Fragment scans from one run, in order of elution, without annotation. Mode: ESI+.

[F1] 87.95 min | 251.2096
# mz|RelativeIntensity
123.0785|0.156
124.0412|0.188
138.0631|0.146
139.0747|0.299
153.1281|0.151
154.0464|1.000
179.1625|0.197
180.1464|0.208
191.0688|0.503
192.2180|0.206
193.1725|0.376
194.1045|0.496
233.1974|0.493
234.0978|0.368

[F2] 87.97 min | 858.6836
# mz|RelativeIntensity
184.0081|1.000
195.0923|0.062
196.2371|0.087
602.4700|0.058
614.6118|0.052
673.7018|0.059
717.8058|0.261
771.4105|0.084
796.6654|0.052
798.5659|0.182
799.6537|0.398
800.8708|0.109
840.8540|0.299
841.7656|0.157

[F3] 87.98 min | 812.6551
# mz|RelativeIntensity
183.9790|1.000
184.9562|0.113
618.0157|0.051
627.5201|0.099
629.5854|0.032
671.5127|0.097
728.5812|0.194
752.5762|0.101
753.5609|0.416
754.5652|0.138
769.4752|0.061
777.7855|0.031
794.6637|0.290
795.7009|0.031

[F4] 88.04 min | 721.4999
# mz|RelativeIntensity
183.9830|1.000
185.1290|0.119
369.3854|0.091
437.2670|0.112
497.4707|0.097
533.5013|0.092
537.5120|0.291
595.3937|0.114
597.5897|0.366
661.6257|0.091
662.4098|0.146
663.4431|0.122
703.5696|0.629
704.4695|0.115

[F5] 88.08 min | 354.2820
# mz|RelativeIntensity
103.0454|1.000
175.0333|0.731
266.9664|0.026
294.2223|0.012
336.2645|0.071
337.1973|0.352

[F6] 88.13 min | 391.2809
# mz|RelativeIntensity
71.0465|0.155
113.0427|0.331
148.9046|0.904
166.9301|0.186
261.1313|0.149
279.0527|1.000
294.3095|0.016
331.1740|0.021
333.0666|0.030
349.2854|0.015
364.3214|0.013
373.2235|0.130
374.2239|0.075
375.1646|0.015

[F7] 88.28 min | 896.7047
# mz|RelativeIntensity
183.9867|0.348
551.4933|0.788
575.5853|0.283
577.5603|0.079
599.5847|0.299
601.6069|0.090
623.6238|0.292
713.7906|0.081
811.6569|0.206
836.9728|0.136
837.6635|0.637
838.6501|0.119
879.2200|0.081
879.8605|1.000

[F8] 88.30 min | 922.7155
# mz|RelativeIntensity
575.5194|0.189
576.8408|0.067
577.5167|0.915
578.3533|0.057
599.5985|0.069
601.5637|0.239
603.6479|0.066
623.4714|0.183
625.4844|0.139
649.4956|0.212
837.6541|1.000
863.6909|0.099
904.7811|0.094
905.7576|0.779

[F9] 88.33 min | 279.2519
# mz|RelativeIntensity
98.0959|0.136
124.1114|0.926
138.1269|0.453
139.1222|0.355
150.1267|0.440
153.1376|0.316
164.1422|1.000
165.1375|0.116
179.1529|0.173
207.1841|0.529
222.1951|0.548
236.2104|0.712
262.2261|0.211
279.2551|0.680

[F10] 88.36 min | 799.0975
# mz|RelativeIntensity
184.0129|0.683
411.1331|0.145
525.5423|0.217
605.3397|0.189
657.5380|0.848
658.5615|0.393
738.6213|0.233
739.5890|0.771
740.7139|0.406
741.4709|0.314
755.5240|0.681
756.3702|0.206
780.6879|0.662
781.7314|1.000

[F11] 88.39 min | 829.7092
# mz|RelativeIntensity
183.9896|1.000
184.9707|0.032
551.4860|0.029
573.7522|0.037
577.4833|0.024
646.7416|0.024
687.6610|0.040
688.7220|0.096
769.6167|0.060
770.5251|0.416
771.5404|0.184
786.6853|0.027
811.7908|0.345
812.6375|0.035

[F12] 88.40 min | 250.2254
# mz|RelativeIntensity
138.0348|1.000
138.9416|0.037
140.1603|0.192
153.0865|0.340
176.1738|0.042
178.1012|0.615
179.1011|0.350
190.0914|0.325
191.1222|0.063
192.1163|0.057
193.1459|0.473
207.1613|0.032
232.1486|0.317
233.1226|0.136

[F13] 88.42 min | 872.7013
# mz|RelativeIntensity
183.9853|1.000
504.3148|0.016
551.5710|0.088
573.4910|0.035
575.4954|0.122
577.5785|0.025
599.5742|0.150
601.5894|0.027
608.6254|0.045
812.7943|0.024
837.8527|0.030
854.0393|0.018
855.0476|0.051
855.7756|0.311

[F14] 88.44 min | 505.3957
# mz|RelativeIntensity
311.2406|0.081
364.2132|0.079
417.3422|0.120
420.1857|0.114
429.3747|0.104
431.1738|0.082
445.2868|0.198
446.3918|0.126
447.2619|0.157
447.9507|0.081
460.8749|0.082
470.2922|0.086
487.4153|1.000
488.3999|0.418

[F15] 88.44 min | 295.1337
# mz|RelativeIntensity
109.1006|0.498
123.0795|0.716
139.1295|1.000
140.1627|0.450
149.1317|0.531
166.1231|0.417
176.9432|0.394
207.0983|0.709
238.2159|0.525
249.1028|0.417
256.2380|0.462
277.1594|0.579
277.2066|0.589

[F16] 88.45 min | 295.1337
# mz|RelativeIntensity
140.0673|0.071
207.1530|0.080
221.1725|0.101
223.1756|0.208
235.1085|0.188
236.2704|0.115
237.1396|0.941
238.1527|0.181
249.1495|0.093
252.2816|0.070
253.1310|0.095
259.2003|0.123
277.1562|1.000
278.2348|0.181

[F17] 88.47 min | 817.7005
# mz|RelativeIntensity
183.9973|1.000
185.0055|0.216
185.9229|0.062
520.6035|0.031
676.7794|0.049
677.5541|0.047
756.6185|0.027
757.5950|0.043
758.6628|0.036
759.6410|0.028
774.6018|0.054
775.6400|0.046
799.6483|0.362
800.5900|0.062

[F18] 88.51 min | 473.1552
# mz|RelativeIntensity
103.0748|0.111
116.9672|0.152
123.0412|0.030
167.1539|0.037
181.0816|0.024
195.0346|1.000
237.0815|0.361
255.1187|0.032
305.0898|0.035
325.1645|0.029
341.1547|0.024
361.1539|0.141
399.1923|0.023
417.2149|0.244

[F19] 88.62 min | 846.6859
# mz|RelativeIntensity
184.0208|1.000
185.0096|0.059
547.5280|0.090
549.5129|0.112
551.5785|0.045
573.5834|0.170
575.4895|0.108
601.5536|0.129
608.5604|0.039
661.8067|0.043
705.7117|0.027
787.5798|0.031
828.8453|0.126
829.7775|0.131

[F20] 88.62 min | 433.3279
# mz|RelativeIntensity
98.9837|1.000
149.0222|0.297
184.0697|0.016
208.9516|0.212
210.9486|0.289
212.9446|0.033
248.1148|0.014
287.0331|0.014
287.9730|0.012
320.9177|0.047
322.9169|0.043
365.2882|0.014
373.3162|0.012
433.3259|0.047

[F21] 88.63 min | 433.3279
# mz|RelativeIntensity
85.0851|0.345
127.0937|0.522
141.0829|0.588
149.0793|0.177
210.8985|0.162
275.0692|0.967
289.1025|0.968
293.1389|0.280
307.2491|0.233
318.9800|0.118
320.8524|1.000
322.9870|0.601
415.3784|0.286
416.3117|0.153

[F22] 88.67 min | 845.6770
# mz|RelativeIntensity
183.9787|1.000
184.9843|0.152
185.9822|0.046
504.3832|0.020
547.6300|0.017
548.5756|0.021
552.5345|0.029
600.6401|0.019
660.6862|0.066
729.4211|0.032
785.7750|0.050
786.6555|0.043
827.7050|0.200
828.7393|0.098

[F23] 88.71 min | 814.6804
# mz|RelativeIntensity
183.9854|1.000
184.9805|0.126
629.5448|0.022
673.5457|0.062
674.4734|0.025
729.4425|0.083
752.7664|0.011
754.6316|0.026
755.5413|0.056
756.5978|0.068
771.5068|0.081
772.5057|0.021
796.6775|0.300
797.6228|0.035

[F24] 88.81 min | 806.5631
# mz|RelativeIntensity
183.9826|0.677
535.4393|0.068
623.6392|0.217
664.6062|0.038
665.6262|0.085
682.7568|0.516
683.6670|0.114
732.3893|0.035
746.3887|0.118
747.5067|1.000
748.5194|0.506
787.8466|0.038
788.7146|0.108
789.6731|0.071

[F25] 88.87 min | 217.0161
# mz|RelativeIntensity
100.9707|0.055
147.0900|0.062
155.1108|0.117
157.1437|0.323
157.9811|1.000
159.0181|0.146
161.1352|0.067
173.1294|0.158
175.1912|0.080
176.0654|0.062
185.1376|0.050
198.2343|0.081
199.1591|0.484
200.1975|0.060

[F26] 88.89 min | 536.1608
# mz|RelativeIntensity
149.0439|0.403
167.0544|0.131
221.0830|0.097
223.0620|0.086
281.0493|0.501
299.0598|1.000
320.9173|0.098
341.0161|0.071
344.9743|0.145
359.0259|0.169
415.0342|0.504
417.8541|0.347
451.8598|0.097
476.8672|0.621

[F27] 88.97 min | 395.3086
# mz|RelativeIntensity
207.1436|0.049
211.2236|0.048
233.2772|0.052
282.1992|0.048
307.2188|0.081
321.3394|0.064
333.3647|0.074
335.2098|0.304
336.3964|0.074
337.2990|0.094
353.8049|0.063
359.3412|0.094
377.2466|1.000
378.2245|0.260

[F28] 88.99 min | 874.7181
# mz|RelativeIntensity
183.9746|0.289
185.0281|0.061
313.2519|0.055
551.5723|0.064
574.8688|0.039
575.5275|0.677
576.8793|0.069
577.5487|0.582
600.5479|0.051
601.5002|1.000
603.5372|0.113
728.5521|0.043
839.8750|0.073
857.8090|0.610

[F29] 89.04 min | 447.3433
# mz|RelativeIntensity
83.0732|0.014
85.0692|0.191
99.0813|0.145
141.0749|0.663
148.9945|0.069
289.0428|1.000
307.1281|0.277
429.2843|0.018
430.9677|0.035

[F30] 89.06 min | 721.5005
# mz|RelativeIntensity
184.0081|0.993
185.0516|0.329
465.4098|0.312
483.4337|0.145
493.5188|0.160
537.5468|0.214
580.6339|0.161
591.2787|0.154
597.5533|1.000
633.5067|0.137
661.4545|0.567
665.3925|0.145
703.5442|0.897
704.5824|0.168

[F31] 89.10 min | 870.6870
# mz|RelativeIntensity
183.9868|1.000
549.5894|0.022
551.4753|0.055
573.5190|0.035
575.6556|0.032
597.5604|0.037
599.5003|0.023
685.5565|0.018
785.6187|0.063
810.8694|0.044
811.7437|0.114
812.6796|0.021
852.8002|0.058
853.7762|0.225

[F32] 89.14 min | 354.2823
# mz|RelativeIntensity
103.0752|1.000
163.0921|0.012
175.0885|0.653
266.9790|0.034
294.2501|0.010
337.2249|0.323

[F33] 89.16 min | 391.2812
# mz|RelativeIntensity
113.0751|0.320
148.9808|0.967
166.9638|0.175
233.2293|0.017
249.2546|0.018
261.0298|0.234
279.1149|1.000
331.2546|0.019
332.2234|0.018
333.2501|0.024
348.2308|0.016
356.2461|0.018
373.3152|0.114
374.1516|0.034

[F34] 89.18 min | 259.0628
# mz|RelativeIntensity
152.9747|0.146
156.9655|0.162
175.0998|0.114
185.1760|0.211
199.1409|0.298
201.1524|0.400
203.2027|0.128
212.1022|0.120
213.2452|0.118
215.1779|0.114
217.1045|0.764
230.2315|0.205
241.0820|1.000
242.1141|0.210

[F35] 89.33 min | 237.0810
# mz|RelativeIntensity
116.9674|0.655
117.9707|0.300
125.9621|0.027
178.1200|0.061
190.9226|0.025
193.0590|0.024
195.0348|0.523
196.0380|1.000

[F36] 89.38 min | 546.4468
# mz|RelativeIntensity
310.2938|0.084
414.2963|0.094
433.4403|0.077
447.4118|1.000
459.3008|0.095
461.3139|0.130
472.4067|0.090
473.3480|0.112
486.3828|0.310
488.3719|0.117
489.1274|0.177
528.4203|0.610
529.4107|0.752
530.4395|0.112

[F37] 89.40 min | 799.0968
# mz|RelativeIntensity
184.0696|0.896
410.9761|0.202
605.2532|0.220
657.6807|0.618
658.6573|0.401
675.7946|0.177
710.6494|0.193
739.5897|0.922
740.6025|0.608
741.6349|0.357
755.6171|1.000
756.6626|0.326
780.8604|0.546
781.6960|0.996

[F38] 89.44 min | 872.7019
# mz|RelativeIntensity
184.0274|1.000
185.0238|0.016
551.5264|0.096
573.5851|0.042
575.5289|0.152
577.6195|0.027
599.5258|0.181
601.5405|0.026
608.4513|0.031
812.7240|0.020
837.8077|0.021
853.9038|0.015
854.8667|0.023
855.7522|0.306

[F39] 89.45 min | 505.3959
# mz|RelativeIntensity
266.9009|0.075
280.9281|0.100
373.2150|0.099
387.1599|0.084
411.2618|0.122
417.2840|0.154
429.3199|0.218
445.4249|0.197
447.2947|0.221
461.8690|0.088
469.4709|0.142
486.7151|0.115
487.4921|1.000
488.3487|0.406

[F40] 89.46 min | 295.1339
# mz|RelativeIntensity
95.0848|0.601
98.0963|0.943
139.1223|0.687
139.1301|0.675
183.0923|0.622
184.0852|0.554
235.1774|0.990
252.1967|0.592
277.1550|0.850
277.1925|1.000

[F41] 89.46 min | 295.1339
# mz|RelativeIntensity
123.1659|0.081
166.2040|0.059
178.9793|0.063
183.1460|0.071
211.2012|0.057
221.1580|0.106
235.2038|0.216
237.0858|0.937
238.2396|0.180
249.2333|0.089
253.1992|0.095
259.1509|0.096
277.1898|1.000
278.2600|0.152

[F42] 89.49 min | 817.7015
# mz|RelativeIntensity
183.9747|1.000
184.9448|0.128
186.0297|0.015
676.6149|0.038
677.6128|0.064
757.4735|0.051
758.5300|0.048
759.5958|0.060
773.9498|0.024
775.3630|0.060
781.7063|0.031
782.6752|0.016
799.6838|0.358
800.6696|0.051

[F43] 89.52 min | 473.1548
# mz|RelativeIntensity
100.1123|0.020
103.0749|0.120
104.0792|0.021
116.9674|0.194
123.0402|0.023
195.0348|1.000
237.0815|0.373
255.1192|0.023
267.1185|0.040
325.1611|0.032
341.1576|0.028
361.1534|0.133
399.1991|0.020
417.2166|0.203

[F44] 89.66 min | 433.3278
# mz|RelativeIntensity
98.9837|1.000
123.0410|0.015
149.0224|0.227
208.9514|0.112
210.9485|0.162
212.9450|0.021
322.9126|0.015

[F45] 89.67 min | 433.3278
# mz|RelativeIntensity
85.0877|0.283
99.1141|0.160
127.0653|0.529
141.0469|0.602
149.0162|0.156
275.1124|1.000
289.1037|0.799
293.1599|0.240
307.1875|0.262
320.9076|0.926
322.8827|0.660
415.4589|0.274
416.3364|0.117
425.0201|0.097

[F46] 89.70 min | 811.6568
# mz|RelativeIntensity
184.0027|1.000
185.0085|0.042
538.4934|0.047
552.6688|0.036
617.8435|0.065
628.6189|0.133
671.5000|0.029
687.6410|0.030
726.6729|0.056
751.5671|0.071
752.5670|0.623
753.6317|0.197
769.4656|0.031
793.8042|0.192

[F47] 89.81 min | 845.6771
# mz|RelativeIntensity
183.9809|1.000
184.9593|0.156
572.8279|0.034
574.5148|0.019
600.5606|0.025
660.6067|0.025
771.5653|0.032
785.6664|0.026
786.6069|0.042
787.7450|0.030
802.4087|0.041
810.9506|0.025
827.7528|0.244
828.8507|0.105

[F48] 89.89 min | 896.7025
# mz|RelativeIntensity
183.9725|0.262
549.4704|0.060
551.4865|0.666
575.5417|0.195
577.5308|0.088
597.5920|0.080
599.4949|0.278
623.5952|0.361
713.6989|0.147
811.6934|0.221
836.5919|0.113
837.6349|0.860
838.7279|0.102
879.7113|1.000

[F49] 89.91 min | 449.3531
# mz|RelativeIntensity
141.0505|0.726
142.1338|0.646
289.1640|0.352
290.1312|0.932
291.1426|1.000
308.2756|0.343
309.1936|0.345
361.3196|0.134
389.3006|0.463
390.3072|0.147
391.1555|0.164
431.4222|0.858
432.4077|0.221
449.3598|0.473

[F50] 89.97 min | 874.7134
# mz|RelativeIntensity
184.0053|0.345
185.1042|0.081
551.5829|0.056
575.5439|0.816
576.6198|0.074
577.6138|0.814
601.5443|1.000
603.5449|0.144
689.8324|0.044
728.6479|0.065
756.5376|0.054
839.8458|0.098
856.8405|0.128
857.8228|0.725

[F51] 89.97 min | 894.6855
# mz|RelativeIntensity
95.0851|0.013
109.1005|0.011
124.9991|0.026
146.9807|0.522
184.0720|1.000
467.2491|0.023
626.5805|0.011
689.6385|0.225
711.6211|0.411
750.5793|0.011
835.6117|0.109
894.6812|0.030

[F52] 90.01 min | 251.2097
# mz|RelativeIntensity
123.0193|0.092
124.1142|0.187
139.0848|0.186
154.1080|1.000
178.1262|0.098
179.1387|0.224
180.0662|0.149
191.1734|0.396
192.1929|0.114
193.1259|0.259
194.1821|0.278
208.1406|0.105
233.1902|0.530
234.2625|0.378

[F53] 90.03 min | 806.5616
# mz|RelativeIntensity
184.0528|0.831
420.3303|0.041
535.6005|0.035
563.5537|0.027
623.6642|0.113
665.6638|0.131
682.6609|0.750
683.7728|0.112
747.4893|1.000
748.6099|0.279
771.8728|0.049
787.7825|0.029
788.6656|0.117
789.7786|0.072

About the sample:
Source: Mus musculus
Preparation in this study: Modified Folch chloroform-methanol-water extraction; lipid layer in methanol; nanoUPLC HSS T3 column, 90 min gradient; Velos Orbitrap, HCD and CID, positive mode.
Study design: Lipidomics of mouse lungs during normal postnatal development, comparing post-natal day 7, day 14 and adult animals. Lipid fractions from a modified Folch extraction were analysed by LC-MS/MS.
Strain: C57BL/6J
Method: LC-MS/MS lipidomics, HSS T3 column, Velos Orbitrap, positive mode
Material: lung
Study: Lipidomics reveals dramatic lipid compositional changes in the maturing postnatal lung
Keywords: lipidomics, metabolomics, lung, development, proteomics
Accession: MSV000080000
